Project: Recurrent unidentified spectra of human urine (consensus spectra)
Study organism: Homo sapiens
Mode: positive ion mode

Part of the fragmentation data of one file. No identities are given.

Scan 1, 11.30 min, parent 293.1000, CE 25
[
98.0963	5
135.0437	5
149.0231	7
176.9803	5
205.1312	6
228.9130	5
229.0385	6
251.0018	5
257.1151	4
293.0995	100
]

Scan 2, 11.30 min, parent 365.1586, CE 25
[
134.9957	5
189.0909	6
207.1010	5
281.0142	6
285.0764	76
293.1344	6
311.1454	5
349.2364	6
358.7547	5
365.1579	100
]

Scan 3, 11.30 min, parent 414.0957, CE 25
[
175.1119	14
178.2284	18
218.0813	9
221.0815	8
233.0251	12
238.1076	12
238.1439	15
243.0053	17
292.0624	85
310.0728	100
]

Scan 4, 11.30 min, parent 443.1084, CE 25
[
178.2264	16
187.0026	41
195.0075	46
205.0132	24
213.0181	19
214.9972	46
233.0079	100
267.1208	14
267.1565	26
275.0181	31
]

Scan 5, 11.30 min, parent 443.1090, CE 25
[
86.0965	8
187.0028	59
195.0079	33
205.0135	23
213.0183	19
214.9978	70
233.0083	100
267.1209	21
267.1569	27
275.0189	37
]

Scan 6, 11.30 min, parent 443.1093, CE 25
[
187.0030	46
195.0081	47
205.0134	22
213.0186	13
214.9977	62
233.0085	100
257.0090	8
267.1213	14
267.1572	8
275.0190	37
]

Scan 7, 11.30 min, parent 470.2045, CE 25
[
114.0661	4
169.0611	13
294.1148	19
294.1765	8
302.1504	100
303.1584	19
318.1661	4
408.2028	2
470.2060	3
]

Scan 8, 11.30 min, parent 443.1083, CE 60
[
56.9649	20
98.9864	12
116.9972	36
126.9702	29
128.9857	13
135.0078	24
144.9808	100
162.9914	88
187.0028	27
205.0131	14
]

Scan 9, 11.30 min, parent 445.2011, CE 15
[
251.1643	2
269.0918	17
276.1584	100
359.0281	3
364.1743	7
385.0701	2
429.0903	3
445.2014	25
]

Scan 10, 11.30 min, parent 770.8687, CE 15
[
70.0652	19
219.0981	14
316.1509	100
317.1551	11
424.2197	78
425.2229	20
486.2212	11
521.2726	19
583.2765	13
770.8680	10
]

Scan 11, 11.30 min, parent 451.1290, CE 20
[
241.0719	1
275.0752	1
275.0912	2
275.1381	1
283.9684	1
317.0706	8
331.0330	1
393.2091	3
407.1019	1
451.1287	100
]

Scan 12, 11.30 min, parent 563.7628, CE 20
[
70.0654	100
211.1078	10
268.1295	29
299.0802	8
325.1510	9
371.2286	12
429.1048	10
430.2018	17
458.7133	11
535.2551	9
]

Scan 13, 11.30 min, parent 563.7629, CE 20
[
70.0654	100
186.0358	8
228.0981	7
232.7853	7
268.1302	31
325.1519	11
430.2015	14
430.7029	10
478.7278	9
535.2505	14
]

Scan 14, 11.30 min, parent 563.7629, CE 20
[
70.0654	100
178.2219	81
268.1293	32
325.1513	12
371.2282	14
388.1071	10
429.1076	8
430.2019	19
438.1989	11
478.7277	10
]

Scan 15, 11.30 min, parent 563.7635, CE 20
[
70.0654	100
268.1298	26
325.1513	9
357.3135	8
371.2275	36
397.1615	11
430.2007	12
458.7140	9
478.7293	11
535.2527	17
]

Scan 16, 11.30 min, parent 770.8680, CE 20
[
70.0653	30
178.2200	22
219.0977	14
268.1296	15
300.1566	10
316.1507	100
424.2196	53
425.2202	9
486.2209	17
521.2720	15
]

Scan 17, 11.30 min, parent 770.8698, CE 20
[
70.0654	39
219.0980	15
268.1292	13
300.1567	12
316.1509	100
367.1984	9
424.2198	50
486.2220	11
521.2736	27
583.2725	14
]

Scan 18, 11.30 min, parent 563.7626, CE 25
[
70.0654	100
211.1085	5
253.0616	4
268.1296	20
325.1516	8
381.6747	6
401.6906	7
402.1919	6
430.2008	16
535.2506	5
]

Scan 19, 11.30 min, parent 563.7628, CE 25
[
70.0654	100
130.0652	4
155.0815	5
211.1079	7
268.1296	19
325.1505	7
381.6759	5
382.1755	5
401.6913	6
430.2022	16
]

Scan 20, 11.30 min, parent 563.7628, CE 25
[
70.0654	100
71.0685	5
211.1083	5
268.1296	30
325.1514	6
402.1923	5
423.0358	5
430.2019	17
430.7027	8
458.7129	5
]

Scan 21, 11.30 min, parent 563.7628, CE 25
[
70.0654	100
203.8858	6
211.1090	8
268.1292	34
348.1252	7
371.2276	28
381.6774	7
430.2016	10
449.4926	6
461.8698	6
]

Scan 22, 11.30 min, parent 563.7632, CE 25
[
70.0654	100
211.1075	4
268.1297	27
325.1519	7
388.1075	5
401.6910	9
430.2017	12
430.7025	6
458.7122	5
535.2522	4
]

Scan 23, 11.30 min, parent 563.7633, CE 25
[
70.0655	100
178.2272	7
211.1083	9
268.1303	27
325.1519	8
365.1839	4
401.6918	5
430.2015	7
438.1983	6
563.7651	9
]

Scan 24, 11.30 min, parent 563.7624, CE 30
[
70.0654	100
86.0601	5
133.0863	4
164.0718	5
211.1080	10
268.1295	17
388.1073	5
418.0331	4
438.2002	5
490.2548	4
]

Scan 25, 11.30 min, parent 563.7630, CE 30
[
70.0654	100
90.8666	5
211.1081	9
268.1300	15
325.1526	9
382.1735	6
430.2007	6
439.0197	5
526.5278	5
535.2507	6
]

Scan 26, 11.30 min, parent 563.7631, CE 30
[
70.0654	100
114.0664	4
127.0868	4
211.1077	6
268.1297	20
325.1506	6
381.6737	4
388.1062	3
438.1992	6
535.2515	5
]

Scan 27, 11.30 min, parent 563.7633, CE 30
[
70.0654	100
178.2261	13
211.1089	6
268.1299	18
297.0677	6
325.1512	7
400.7770	5
430.2007	8
431.1095	12
438.1998	6
]

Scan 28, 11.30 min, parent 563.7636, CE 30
[
70.0654	100
178.2249	11
268.1291	15
296.0797	6
335.2118	6
335.3774	6
381.1784	6
396.7716	5
434.0921	6
465.0790	6
]

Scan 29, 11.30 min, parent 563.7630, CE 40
[
70.0654	100
86.0602	5
127.0868	4
150.0778	3
155.0819	3
171.0769	4
211.1083	7
228.0984	4
228.1342	3
268.1295	13
]

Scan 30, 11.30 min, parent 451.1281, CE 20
[
72.0682	2
121.0822	2
275.0905	2
317.0705	5
373.4594	2
391.0311	3
393.2096	14
421.2032	2
422.7754	2
451.1285	100
]
